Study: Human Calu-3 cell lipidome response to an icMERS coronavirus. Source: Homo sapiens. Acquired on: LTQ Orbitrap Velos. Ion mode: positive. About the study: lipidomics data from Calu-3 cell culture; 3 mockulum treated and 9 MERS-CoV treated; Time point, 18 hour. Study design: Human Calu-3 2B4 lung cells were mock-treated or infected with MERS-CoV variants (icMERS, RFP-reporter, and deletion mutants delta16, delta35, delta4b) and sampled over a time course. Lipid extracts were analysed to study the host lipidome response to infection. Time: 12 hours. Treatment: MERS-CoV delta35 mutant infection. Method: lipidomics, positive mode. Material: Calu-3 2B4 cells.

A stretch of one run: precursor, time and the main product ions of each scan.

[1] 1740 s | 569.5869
128.953 = 4
164.920 = 2
208.922 = 2
284.295 = 51
285.298 = 100
286.301 = 48
298.004 = 2
377.822 = 2
454.372 = 1
551.286 = 2

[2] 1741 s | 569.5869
284.317 = 55
285.301 = 100
286.285 = 52

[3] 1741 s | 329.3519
96.948 = 7
98.984 = 100
100.096 = 8
128.953 = 21
132.132 = 7
135.081 = 13
137.055 = 8
154.861 = 8
170.834 = 6
170.838 = 6
174.990 = 8
179.089 = 7
195.036 = 14
197.853 = 7
203.144 = 8
226.886 = 14
255.119 = 11
299.315 = 18
301.329 = 18
311.313 = 17

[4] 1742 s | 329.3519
123.052 = 7
163.205 = 6
165.070 = 5
175.089 = 23
177.008 = 5
182.989 = 9
195.083 = 6
207.146 = 8
209.155 = 12
223.178 = 7
245.102 = 12
251.056 = 39
252.025 = 9
253.018 = 100
255.181 = 29
273.210 = 9
276.331 = 5
284.239 = 6
296.981 = 7
301.351 = 73
311.309 = 80
312.314 = 10

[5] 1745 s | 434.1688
98.984 = 12
128.953 = 8
163.060 = 11
181.070 = 2
237.079 = 100
260.848 = 2
298.316 = 2
341.216 = 2
353.035 = 2
358.064 = 2
376.260 = 3
385.116 = 3
430.525 = 2

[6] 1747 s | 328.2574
153.127 = 2
174.991 = 4
177.018 = 2
181.103 = 3
184.034 = 2
201.869 = 2
206.212 = 2
243.135 = 2
251.062 = 18
252.008 = 5
253.010 = 11
268.169 = 4
271.290 = 2
275.064 = 3
292.227 = 2
294.248 = 4
296.926 = 3
298.337 = 14
300.308 = 100
301.170 = 2
310.294 = 73
311.298 = 16

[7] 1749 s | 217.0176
83.094 = 4
87.086 = 4
95.022 = 2
110.989 = 8
129.093 = 6
129.886 = 17
135.073 = 5
144.855 = 3
147.166 = 14
155.004 = 72
156.957 = 34
158.003 = 5
173.055 = 51
175.099 = 13
175.898 = 4
199.146 = 100

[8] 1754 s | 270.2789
102.056 = 11
124.053 = 3
129.103 = 5
135.061 = 2
138.007 = 4
139.144 = 8
151.077 = 1
153.196 = 10
161.152 = 1
175.097 = 4
205.171 = 5
207.166 = 10
209.218 = 6
210.134 = 13
224.992 = 6
228.188 = 4
229.233 = 8
233.269 = 18
235.262 = 34
252.153 = 63
253.260 = 100
254.252 = 3

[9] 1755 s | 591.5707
306.177 = 62
307.232 = 100
308.253 = 69
310.175 = 6
339.324 = 4
465.401 = 7
497.222 = 4
507.082 = 17
509.206 = 7
517.573 = 6
530.832 = 5
531.474 = 11
533.416 = 11
534.468 = 7
536.975 = 4
555.542 = 6
561.560 = 6
568.869 = 5
573.481 = 35
574.425 = 33
575.467 = 9
582.889 = 5

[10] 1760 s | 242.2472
88.125 = 9
99.074 = 7
102.038 = 15
108.083 = 6
120.833 = 5
124.053 = 4
127.958 = 19
138.133 = 7
138.950 = 10
143.121 = 5
154.086 = 3
165.146 = 11
169.091 = 8
182.107 = 26
187.185 = 14
189.023 = 12
197.144 = 6
200.093 = 21
210.015 = 11
214.245 = 9
224.130 = 100
225.139 = 86

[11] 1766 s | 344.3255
119.917 = 1
149.060 = 3
173.096 = 16
175.112 = 1
177.091 = 2
192.964 = 2
200.193 = 2
201.127 = 100
217.801 = 2
219.137 = 6
221.103 = 1
257.188 = 1
289.098 = 2
296.331 = 5
326.344 = 2

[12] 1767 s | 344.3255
88.025 = 2
99.970 = 3
105.976 = 3
149.009 = 6
172.030 = 2
173.102 = 2
177.072 = 3
201.024 = 100
219.160 = 4
234.128 = 3
243.242 = 7
255.220 = 3
260.210 = 4
263.064 = 4
272.146 = 5
284.302 = 5
287.230 = 3
298.238 = 13
299.191 = 4
302.084 = 5
326.294 = 36
327.313 = 41

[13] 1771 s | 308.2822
81.104 = 6
109.115 = 4
137.158 = 4
139.095 = 4
152.079 = 5
153.085 = 3
163.081 = 4
165.144 = 4
170.203 = 8
193.244 = 4
205.199 = 4
223.107 = 4
226.070 = 6
237.225 = 5
248.241 = 7
263.186 = 7
265.160 = 6
272.284 = 8
273.214 = 41
280.324 = 7
290.272 = 46
291.255 = 100

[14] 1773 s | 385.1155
95.085 = 3
108.037 = 2
109.064 = 3
146.008 = 2
148.008 = 2
149.045 = 13
163.060 = 100
180.001 = 2
181.071 = 20
184.050 = 2
215.145 = 3
218.123 = 3
237.079 = 4
243.788 = 3
281.051 = 25
297.046 = 6
299.062 = 17
324.326 = 8
342.341 = 2
356.378 = 4
366.373 = 5
367.337 = 4

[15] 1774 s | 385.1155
162.974 = 100
180.889 = 9
189.087 = 3
194.993 = 3
203.205 = 2
217.165 = 2
237.252 = 3
241.170 = 3
255.161 = 3
259.228 = 4
280.992 = 6
300.326 = 7
311.339 = 2
324.698 = 5
325.349 = 4
327.330 = 6
339.333 = 5
340.171 = 2
357.375 = 4
366.263 = 9
367.426 = 61
368.365 = 5

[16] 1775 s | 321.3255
111.061 = 11
123.102 = 9
137.085 = 10
149.159 = 7
167.029 = 7
183.174 = 8
195.225 = 17
205.199 = 14
223.256 = 9
233.280 = 7
236.241 = 8
239.188 = 13
259.261 = 8
261.222 = 9
263.282 = 8
275.314 = 16
276.332 = 9
286.309 = 7
287.322 = 11
303.348 = 100
304.290 = 9
305.380 = 38

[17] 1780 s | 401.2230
116.987 = 3
135.033 = 3
179.220 = 3
193.119 = 3
207.198 = 4
217.202 = 4
229.249 = 3
247.161 = 4
281.342 = 4
297.258 = 6
300.264 = 4
317.234 = 5
341.279 = 6
345.231 = 100
346.244 = 24
355.421 = 14
365.430 = 19
373.432 = 3
383.411 = 70
384.380 = 15
385.229 = 4
393.225 = 5

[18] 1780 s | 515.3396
122.045 = 6
128.954 = 14
164.920 = 9
182.166 = 5
267.895 = 8
290.103 = 6
306.900 = 6
347.141 = 12
385.194 = 11
403.203 = 27
441.255 = 45
458.021 = 7
459.266 = 100
494.486 = 6
497.325 = 7

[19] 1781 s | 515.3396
214.914 = 2
274.171 = 2
382.315 = 2
383.263 = 3
395.412 = 4
399.327 = 5
413.390 = 2
430.261 = 3
431.196 = 5
433.189 = 4
441.387 = 17
446.463 = 3
455.255 = 9
457.347 = 8
458.429 = 2
459.328 = 100
471.527 = 3
479.504 = 3
480.427 = 3
496.693 = 5
497.568 = 27
498.409 = 8

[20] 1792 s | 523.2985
115.044 = 3
116.978 = 18
167.096 = 1
193.034 = 10
207.157 = 2
221.083 = 14
233.219 = 2
239.073 = 3
247.157 = 2
297.197 = 2
309.176 = 8
323.283 = 2
325.183 = 56
401.226 = 100
419.293 = 1
445.391 = 4
463.493 = 2
465.513 = 2
505.495 = 9
506.557 = 1

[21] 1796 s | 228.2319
88.049 = 31
95.122 = 8
102.141 = 31
113.997 = 9
116.093 = 18
128.123 = 66
128.938 = 13
130.096 = 17
135.155 = 8
135.936 = 11
140.050 = 9
158.093 = 11
168.085 = 21
169.143 = 17
170.125 = 83
171.968 = 14
175.118 = 24
183.191 = 10
186.049 = 9
193.106 = 68
210.182 = 75
211.246 = 100

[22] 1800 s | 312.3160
97.129 = 2
111.057 = 2
143.134 = 1
150.059 = 2
164.123 = 2
185.146 = 1
186.198 = 1
199.252 = 1
200.172 = 2
213.233 = 2
214.192 = 1
227.271 = 2
228.214 = 2
241.267 = 2
242.248 = 2
255.267 = 2
256.303 = 3
275.308 = 5
276.313 = 5
277.315 = 46
294.314 = 11
295.348 = 100

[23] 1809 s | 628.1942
223.015 = 73
297.260 = 11
342.365 = 11
343.381 = 11
344.346 = 27
355.164 = 40
371.082 = 100
383.326 = 13
389.210 = 13
439.522 = 17
445.308 = 25
523.545 = 14
569.453 = 42
571.859 = 12
584.491 = 13
591.496 = 14
592.561 = 11
593.319 = 35
609.861 = 23
610.666 = 62
611.523 = 39
618.725 = 19

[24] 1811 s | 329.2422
98.944 = 4
135.105 = 4
136.941 = 7
157.164 = 4
163.118 = 5
175.063 = 11
189.141 = 8
197.126 = 8
201.215 = 5
203.186 = 4
209.169 = 16
231.064 = 6
244.931 = 6
251.026 = 59
253.013 = 100
255.145 = 11
259.147 = 5
267.300 = 6
269.207 = 7
273.226 = 13
311.250 = 49
312.311 = 7

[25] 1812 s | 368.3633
165.129 = 3
177.168 = 4
200.016 = 4
209.176 = 4
228.131 = 4
240.299 = 7
242.179 = 3
265.320 = 7
270.071 = 9
277.287 = 4
278.317 = 3
281.084 = 9
291.267 = 6
295.319 = 17
305.290 = 4
307.333 = 4
309.355 = 10
322.352 = 7
327.395 = 8
350.336 = 100
351.341 = 33
368.362 = 20

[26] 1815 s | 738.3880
429.318 = 5
452.455 = 3
454.303 = 3
545.406 = 3
546.359 = 4
548.355 = 45
553.667 = 3
580.377 = 3
608.555 = 4
618.350 = 5
640.569 = 4
653.547 = 6
664.388 = 3
677.742 = 3
678.579 = 4
680.472 = 6
694.516 = 4
695.486 = 100
719.864 = 5
720.727 = 12
721.593 = 4
729.490 = 4

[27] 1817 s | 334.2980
123.107 = 14
135.131 = 13
156.117 = 8
164.169 = 16
166.155 = 21
177.225 = 8
182.133 = 17
187.209 = 8
189.156 = 16
198.236 = 13
222.280 = 10
235.263 = 11
238.243 = 9
242.212 = 10
248.277 = 9
250.190 = 11
252.295 = 44
288.266 = 12
289.262 = 14
292.124 = 8
299.360 = 55
316.305 = 100

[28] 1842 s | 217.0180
88.951 = 6
107.051 = 6
111.131 = 5
121.013 = 9
129.028 = 2
129.974 = 8
135.044 = 7
147.085 = 4
149.011 = 4
155.013 = 78
157.036 = 33
173.042 = 63
199.109 = 100

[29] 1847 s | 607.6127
183.992 = 4
275.285 = 1
296.329 = 1
298.305 = 84
310.318 = 57
323.226 = 100
324.251 = 1
341.226 = 7
413.362 = 3
533.494 = 1
547.302 = 2
549.509 = 5
551.366 = 12
589.500 = 6
590.445 = 4

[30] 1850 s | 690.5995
332.409 = 19
381.190 = 48
384.325 = 9
385.273 = 24
405.384 = 16
406.328 = 10
415.033 = 12
423.280 = 9
490.590 = 10
522.349 = 9
544.452 = 9
567.524 = 13
603.594 = 13
628.710 = 15
630.754 = 25
631.553 = 50
632.714 = 12
633.488 = 10
634.407 = 12
660.358 = 28
672.600 = 100
673.466 = 38
